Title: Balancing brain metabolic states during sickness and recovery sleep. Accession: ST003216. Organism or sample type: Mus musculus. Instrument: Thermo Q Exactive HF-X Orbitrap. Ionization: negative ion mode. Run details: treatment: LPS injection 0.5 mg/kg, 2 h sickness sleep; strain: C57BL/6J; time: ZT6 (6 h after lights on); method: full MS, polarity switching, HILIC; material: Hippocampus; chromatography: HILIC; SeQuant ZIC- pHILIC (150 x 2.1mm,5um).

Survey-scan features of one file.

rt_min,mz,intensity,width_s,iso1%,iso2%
2.76,162.0672,9.2e5,16,-,-
2.76,96.0566,8.9e5,17,-,-
2.76,225.0892,8.7e5,16,-,-
2.76,116.0253,8.2e5,15,-,-
2.76,189.0781,7.8e5,17,-,-
2.76,90.0097,6.5e5,15,-,-
2.76,212.0940,5.5e5,16,-,-
2.76,204.0889,5.5e5,15,-,-
2.76,184.0627,5.4e5,18,-,-
2.76,183.0676,5.2e5,7,-,-
2.76,210.0784,4.9e5,8,-,-
2.76,160.0515,4.9e5,17,-,-
2.76,119.0613,4.8e5,19,-,-
2.76,156.0566,4.6e5,12,-,-
2.76,93.0093,4.5e5,15,-,-
2.76,227.1047,4.4e5,16,-,-
2.76,146.0359,4.4e5,19,-,-
2.76,187.0622,4.3e5,18,-,-
2.76,196.0627,4.1e5,7,-,-
2.76,142.0409,3.9e5,13,-,-
2.76,164.0827,3.6e5,27,-,-
2.76,119.0249,3.3e5,13,-,-
2.76,174.0671,3.3e5,18,-,-
2.76,312.1719,3.2e5,19,-,-
2.76,228.0889,3.1e5,20,-,-
2.76,243.0997,3.0e5,13,-,-
2.76,211.0736,3.0e5,19,-,-
2.78,154.0872,9.7e5,31,-,-
2.80,143.1076,3.0e6,7,-,-
2.80,138.0195,2.9e6,12,-,-
2.80,118.0409,2.4e6,16,-,-
2.80,131.0362,2.3e6,16,-,-
2.80,129.0920,2.2e6,15,-,-
2.80,186.0784,2.1e6,15,-,-
2.80,171.0677,1.9e6,9,-,-
2.80,159.0675,1.9e6,7,7,-
2.80,138.0671,1.4e6,17,-,-
2.80,173.0830,1.3e6,16,-,-
2.80,146.0722,1.1e6,17,-,-
2.80,161.0831,1.0e6,16,-,-
2.80,135.0675,9.4e5,16,-,-
2.80,162.0784,9.3e5,17,-,-
2.80,213.0893,8.5e5,13,-,-
2.80,200.0941,7.7e5,12,-,-
2.80,123.0675,6.2e5,17,-,-
2.80,216.0889,5.4e5,15,-,-
2.80,89.0145,5.4e5,7,-,-
2.80,185.0833,4.6e5,8,-,-
2.80,100.0403,4.4e5,29,-,-
2.80,135.0563,4.1e5,13,-,-
2.80,239.1049,4.1e5,17,-,-
2.80,158.0722,3.7e5,15,-,-
2.80,133.0406,3.6e5,19,-,-
2.80,237.0892,3.5e5,12,-,-
2.80,252.1002,3.3e5,13,-,-
2.80,169.0519,3.3e5,7,-,-
2.82,112.9855,1.4e6,31,-,-
2.82,524.2781,7.5e5,17,35,-
2.82,201.0892,3.2e5,20,-,-
2.83,76.0120,1.9e6,6,-,-
2.83,248.0798,1.8e6,22,-,-
2.83,116.9284,6.5e5,29,-,-
2.83,500.2783,5.6e5,13,-,-
2.83,116.9343,4.8e5,33,-,-
2.83,462.2989,3.2e5,12,-,-
2.87,121.0406,2.4e6,16,-,-
2.87,134.0358,1.8e6,16,-,-
2.87,172.0627,1.4e6,15,-,-
2.87,208.0647,1.4e6,4,15,-
2.87,134.0597,7.9e5,13,-,-
2.87,106.0327,3.2e5,4,-,-
2.87,120.0202,2.9e5,15,-,-
2.89,133.9916,2.8e6,6,-,-
2.89,114.9361,1.0e6,41,-,-
2.89,190.0542,9.0e5,8,-,-
2.89,241.0720,6.6e5,19,-,-
2.91,208.0647,3.0e6,3,7,-
2.91,135.9449,2.8e6,18,-,-
2.91,92.0253,2.6e6,3,-,-
2.91,325.1840,1.7e6,30,19,-
2.91,311.1685,1.6e6,34,-,-
2.91,137.9404,1.1e6,17,-,-
2.91,159.0676,9.3e5,3,-,-
2.91,157.0519,8.7e5,6,-,-
2.91,478.2938,8.2e5,12,-,-
2.91,136.9912,7.5e5,4,-,-
2.91,339.1996,6.6e5,39,25,-
2.91,297.1527,6.4e5,31,-,-
2.91,480.3095,6.3e5,13,-,-
2.91,248.5816,5.8e5,22,-,-
2.91,80.9651,4.2e5,20,-,-
2.91,158.0821,3.9e5,10,-,-
2.91,293.1794,3.6e5,20,-,-
2.91,96.0090,2.9e5,26,-,-
2.93,103.0399,4.1e6,7,-,-
2.93,110.9756,3.6e6,3,-,-
2.93,87.0086,2.5e6,4,-,-
2.93,435.2514,2.5e6,4,25,-
2.93,329.0194,1.8e6,4,-,-
2.93,452.2782,1.5e6,6,-,-
2.93,582.3415,1.3e6,6,28,-
2.93,584.3573,1.0e6,6,30,-
2.93,126.0307,9.7e5,38,-,-
2.93,469.1002,9.6e5,6,-,-
2.93,308.1630,8.5e5,4,-,-
2.93,437.2671,8.0e5,6,-,-
2.93,194.0491,7.8e5,3,-,-
2.93,464.2779,6.3e5,4,-,-
2.93,173.0465,3.9e5,17,-,-
2.93,71.0137,3.8e5,38,-,-
2.93,468.1039,3.5e5,6,-,-
2.93,461.2672,3.2e5,4,-,-
2.93,125.0243,3.1e5,7,-,-
2.93,112.9991,2.9e5,24,-,-
2.95,359.0301,3.1e6,4,-,-
2.95,137.0355,3.0e6,4,-,-
2.95,129.0556,2.5e6,4,-,-
2.95,110.9579,2.5e6,3,-,-
2.95,143.0348,2.3e6,4,-,-
2.95,385.1267,2.3e6,3,-,-
2.95,111.0086,2.0e6,3,-,-
2.95,103.0036,1.9e6,4,-,-
2.95,134.0471,1.7e6,4,-,-
2.95,111.0199,1.7e6,4,-,-
2.95,99.0087,1.6e6,4,-,-
2.95,494.3251,1.2e6,6,24,-
2.95,143.0712,1.2e6,4,-,-
2.95,104.0433,1.1e6,3,-,-
2.95,180.0335,1.1e6,3,-,-
2.95,131.0712,1.0e6,4,-,-
2.95,95.0250,1.0e6,18,-,-
2.95,145.0505,9.7e5,7,-,-
2.95,101.0243,9.1e5,237,-,-
2.95,131.0348,8.6e5,4,-,-
2.95,156.0665,8.3e5,4,-,-
2.95,247.1185,8.2e5,3,-,-
2.95,122.0722,7.8e5,4,-,-
2.95,159.1025,7.8e5,4,-,-
2.95,226.1083,7.7e5,4,-,-
2.95,170.0821,7.5e5,4,-,-
2.95,261.1341,7.4e5,3,-,-
2.95,133.0869,7.4e5,4,-,-
2.95,144.0664,5.7e5,3,-,-
2.95,113.0243,5.6e5,6,-,-
2.95,99.0450,5.4e5,6,-,-
2.95,187.0974,5.4e5,3,-,-
2.95,273.0914,4.9e5,4,-,-
2.95,145.0869,4.7e5,8,-,-
2.95,100.0040,4.4e5,7,-,-
2.95,185.0453,4.4e5,4,-,-
2.95,201.0767,4.0e5,4,-,-
2.95,293.1501,3.9e5,4,-,-
2.95,112.0403,3.8e5,8,-,-
2.95,185.0817,3.7e5,11,-,-
2.95,93.0457,3.7e5,4,-,-
2.95,155.0712,3.5e5,7,-,-
2.95,274.0753,3.4e5,3,-,-
2.95,316.1399,3.4e5,3,-,-
2.95,127.0399,3.3e5,10,-,-
2.95,97.0294,3.2e5,6,-,-
2.95,215.0923,2.9e5,6,-,-
2.96,113.0355,4.4e6,4,-,-
2.96,73.0294,4.3e6,11,-,-
2.96,130.0508,1.5e6,9,-,-
2.96,236.0047,6.9e5,3,-,-
2.96,151.0512,6.7e5,4,-,-
2.96,241.0830,6.3e5,4,-,-
2.96,771.9314,6.2e5,3,-,-
2.96,306.0763,5.5e5,4,-,-
2.96,160.0624,5.5e5,19,-,-
2.96,770.9243,4.2e5,3,-,-
2.96,103.9988,3.2e5,7,-,-
2.96,189.0338,3.0e5,11,-,-
2.96,568.2677,2.8e5,10,-,-
2.98,88.0404,4.2e5,20,-,-
3.00,143.1076,3.2e6,9,-,-
3.02,378.2412,1.4e6,7,19,-
3.02,432.1806,3.8e5,11,-,-
3.04,138.0195,3.1e6,8,-,-
3.04,917.4795,3.6e5,19,80,-
3.06,128.0352,1.7e6,24,-,-
3.06,89.0171,1.1e6,10,-,-
3.08,89.0310,1.8e6,4,-,-
3.08,89.0172,9.6e5,4,-,-
3.11,93.0344,4.0e6,64,-,-
3.11,143.1075,3.0e6,4,-,-
3.13,109.0405,1.9e6,4,-,-
3.13,91.0285,1.5e6,10,-,-
3.13,107.0361,1.3e6,4,-,-
3.13,132.0565,9.1e5,4,-,-
3.13,136.0514,7.4e5,4,-,-
3.13,145.0518,6.8e5,4,-,-
3.13,163.0621,6.7e5,4,-,-
3.13,121.0518,5.6e5,8,-,-
3.13,105.0456,5.5e5,4,-,-
3.13,133.0517,5.4e5,7,-,-
3.13,134.0358,4.9e5,4,-,-
3.13,118.0409,4.0e5,4,-,-
3.13,159.0676,2.9e5,7,-,-
3.17,89.0310,3.0e6,11,-,-
3.17,187.0417,1.0e6,7,-,-
3.19,143.1075,3.4e6,21,-,-
3.19,128.0351,2.0e6,35,-,-
3.21,157.1232,4.1e6,17,-,-
3.21,138.0195,3.6e6,17,-,-
3.21,89.0312,2.9e6,4,-,-
3.21,107.0362,8.5e5,4,-,-
3.21,132.0565,5.6e5,4,-,-
3.21,89.0394,5.3e5,10,-,-
3.21,163.0619,3.6e5,4,-,-
3.23,101.0607,4.4e6,34,-,-
3.26,121.0293,4.4e6,18,-,-
3.26,87.0451,3.8e6,7,-,-
3.26,103.0399,1.9e6,15,-,-
3.28,111.0198,1.3e6,6,-,-
3.28,281.0988,3.3e5,9,-,-
3.30,87.0087,1.6e6,6,-,-
3.30,353.1450,1.4e6,10,16,-
3.34,163.0273,3.8e5,25,-,-
3.38,157.1232,4.2e6,26,-,-
3.39,83.0250,1.2e6,10,-,-
3.39,156.9632,6.6e5,16,-,-
3.39,120.0565,5.9e5,11,-,-
3.39,82.0409,5.6e5,6,-,-
3.39,163.0623,5.2e5,10,-,-
3.39,134.0358,4.6e5,9,-,-
3.39,121.0517,3.4e5,12,-,-
3.41,109.0405,1.7e6,9,-,-
3.41,107.0361,1.4e6,6,-,-
3.41,132.0565,1.1e6,7,-,-
3.41,92.0252,7.4e5,7,-,-
3.41,145.0518,6.6e5,8,-,-
3.41,133.0518,5.3e5,9,-,-
3.41,130.0408,5.0e5,13,-,-
3.41,148.0514,4.5e5,12,-,-
3.41,159.0671,4.4e5,8,-,-
3.41,136.0514,4.4e5,12,-,-
3.41,150.0670,4.0e5,8,-,-
3.41,186.0783,3.9e5,9,-,-
3.41,147.0674,3.7e5,11,-,-
3.41,131.0361,3.4e5,9,-,-
3.41,175.0623,3.4e5,12,-,-
3.41,122.0357,3.3e5,12,-,-
3.43,111.0198,3.5e6,11,-,-
3.43,138.0194,3.4e6,18,-,-
3.43,87.0087,2.7e6,10,-,-
3.43,89.0391,1.6e6,8,-,-
3.43,273.0760,6.5e5,18,-,-
3.45,89.0303,3.5e6,8,8,-
3.45,89.0285,2.6e6,9,11,-
3.45,86.0246,3.0e5,10,-,-
3.47,87.0451,3.7e6,22,-,-
3.47,89.0090,1.5e6,6,-,-
3.49,186.0453,3.5e6,13,6,28
3.49,236.0046,5.6e5,20,-,-
3.51,143.1075,3.2e6,16,-,-
3.51,87.0087,3.1e6,15,-,-
3.51,289.0371,4.7e5,13,-,-
3.51,100.0403,3.4e5,89,-,-
3.54,88.5970,3.2e5,11,-,-
3.54,270.9752,3.1e5,11,-,-
3.56,160.0613,4.2e5,11,-,-
3.56,94.9902,3.9e5,19,-,-
3.56,288.9858,3.2e5,11,-,-
3.58,129.0191,2.3e6,30,-,-
3.58,89.2694,1.2e6,6,-,-
3.58,88.7802,1.2e6,6,-,-
3.58,377.0405,7.8e5,9,-,-
3.60,121.0293,3.7e6,6,-,-
3.62,83.0250,2.7e6,4,-,-
3.62,109.0405,1.4e6,4,-,-
3.62,92.0252,1.1e6,6,-,-
3.62,82.0410,9.8e5,6,-,-
3.62,107.0362,8.0e5,3,-,-
3.62,178.0177,7.4e5,11,-,-
3.62,110.0358,6.0e5,6,-,-
3.62,133.0518,4.9e5,8,-,-
3.62,132.0565,4.8e5,4,-,-
3.62,136.0514,4.3e5,7,-,-
3.62,163.0619,3.3e5,8,-,-
3.64,191.0195,2.3e6,40,-,-
3.68,121.0293,3.8e6,5,-,-
3.68,223.1185,4.3e5,14,-,-
3.69,181.0505,3.2e6,11,9,-
3.71,143.1075,3.3e6,10,-,-
3.71,134.0470,2.1e6,6,-,-
3.75,87.0451,3.5e6,7,-,-
3.75,125.0242,3.6e5,18,-,-
3.77,157.1232,4.2e6,18,-,-
3.77,219.1752,2.7e6,17,-,-
3.79,87.0451,3.7e6,11,-,-
3.79,138.0195,3.4e6,16,-,-
3.79,103.0399,1.8e6,12,-,-
3.79,96.9695,1.6e6,5,-,-
3.79,84.0090,1.1e6,8,-,-
3.79,85.0294,1.0e6,9,-,-
3.79,76.9700,5.2e5,11,-,-
3.81,106.0409,4.2e6,5,-,-
3.81,187.0418,3.4e6,5,-,-
3.81,107.0362,1.1e6,5,-,-
3.81,186.0454,7.9e5,5,-,-
3.81,132.0565,6.4e5,5,-,-
3.81,82.0410,5.4e5,5,-,-
3.81,163.0621,5.3e5,5,-,-
3.81,148.0515,4.7e5,5,-,-
3.81,121.0518,4.3e5,6,-,-
3.81,145.0518,4.0e5,6,-,-
3.81,136.0514,3.9e5,5,-,-
3.81,110.0358,3.2e5,5,-,-
3.81,133.0518,3.1e5,5,-,-
3.83,165.0191,4.7e5,211,-,-
3.83,119.0348,3.6e5,34,-,-
3.84,93.0345,3.6e6,11,-,-
3.84,143.1076,3.2e6,12,-,-
3.86,96.9695,1.5e6,18,-,-
3.88,166.9935,9.8e5,7,-,-
3.90,129.0192,3.4e6,18,-,-
3.90,128.0352,2.0e6,18,-,-
3.90,239.0437,9.5e5,15,7,-
3.92,417.1166,1.5e6,16,17,-
3.94,106.0409,4.1e6,7,-,-
3.94,191.0196,3.4e6,18,-,-
3.96,169.0174,8.2e5,11,-,-
3.98,73.0294,2.1e6,30,-,-
3.98,85.0294,1.0e6,17,-,-
4.00,93.0344,3.8e6,34,-,-
4.00,87.0451,3.7e6,23,-,-
4.00,143.1075,3.5e6,5,-,-
4.00,107.0443,3.5e5,17,-,-
4.01,129.0920,2.6e6,9,-,-
4.01,95.9801,6.3e5,114,-,-
4.01,288.0712,5.0e5,20,-,-
4.01,542.1757,3.1e5,13,-,-
4.03,107.0362,2.2e6,11,-,-
4.03,109.0406,2.0e6,4,-,-
4.03,132.0566,9.9e5,6,-,-
4.03,121.0518,9.3e5,4,-,-
4.03,148.0515,7.9e5,4,-,-
4.03,477.1770,7.6e5,19,20,-
4.03,163.0623,7.6e5,4,-,-
4.03,124.0514,7.4e5,4,-,-
4.03,150.0671,4.5e5,10,-,-
4.03,122.0358,4.5e5,4,-,-
4.03,133.0519,4.5e5,6,-,-
4.03,147.0674,4.0e5,10,-,-
4.03,175.0624,3.7e5,10,-,-
4.03,131.0362,3.6e5,6,-,-
4.03,159.0676,3.4e5,10,-,-
4.03,177.0780,3.1e5,10,-,-
4.03,118.0409,3.0e5,17,-,-
4.03,130.0409,2.8e5,10,-,-
4.05,191.0196,3.6e6,7,-,-
4.05,83.0250,3.3e6,4,-,-
4.05,143.1075,3.2e6,33,-,-
4.05,91.0300,1.3e6,6,-,-
4.05,111.0562,1.1e6,4,-,-
4.05,84.0090,9.5e5,7,-,-
4.05,82.0410,8.0e5,6,-,-
4.05,92.0253,6.5e5,18,-,-
4.05,105.0457,6.1e5,7,-,-
4.05,145.0518,5.9e5,15,-,-
4.05,97.0406,5.5e5,4,-,-
4.05,120.0566,5.4e5,6,-,-
4.05,110.0358,3.8e5,11,-,-
4.05,82.0298,3.6e5,4,-,-
4.07,121.0293,4.2e6,19,-,-
4.07,533.1861,1.6e6,12,23,-
4.07,135.0440,1.3e6,16,-,-
4.07,541.1718,1.3e6,12,-,-
4.07,135.9448,9.1e5,16,-,-
4.07,466.1019,4.3e5,17,22,-
4.09,135.0503,4.3e6,11,-,-
4.09,448.0402,7.1e5,20,12,-
4.09,140.9861,6.2e5,11,-,-
4.11,84.0090,1.1e6,7,-,-
4.11,152.0021,7.0e5,11,-,-
4.11,91.0300,6.8e5,8,-,-
4.13,129.0192,4.0e6,12,-,-
4.13,132.0566,6.7e5,6,-,-
4.13,163.0623,3.5e5,8,-,-
4.15,96.9773,4.0e5,29,-,-
4.16,93.0012,6.6e5,12,-,-
4.20,96.9695,1.5e6,16,-,-
4.22,106.0409,2.3e6,6,-,-
4.22,75.0086,1.8e6,8,-,-
4.26,166.9935,1.1e6,9,-,-
4.26,76.9700,5.9e5,27,-,-
4.28,129.0919,2.5e6,27,-,-
4.28,294.9931,4.3e5,50,-,-
4.28,116.0351,3.9e5,15,-,-
4.30,83.0250,1.6e6,8,-,-
4.30,85.0294,1.1e6,14,-,-
4.30,82.0410,7.9e5,5,-,-
4.30,136.0514,4.8e5,15,-,-
4.30,81.0457,3.8e5,5,-,-
4.30,111.0562,3.8e5,8,-,-
4.30,372.9703,3.7e5,18,-,-
4.30,76.9879,2.9e5,5,-,-
4.31,135.0661,3.8e6,6,-,-
4.31,128.0351,2.6e6,8,-,-
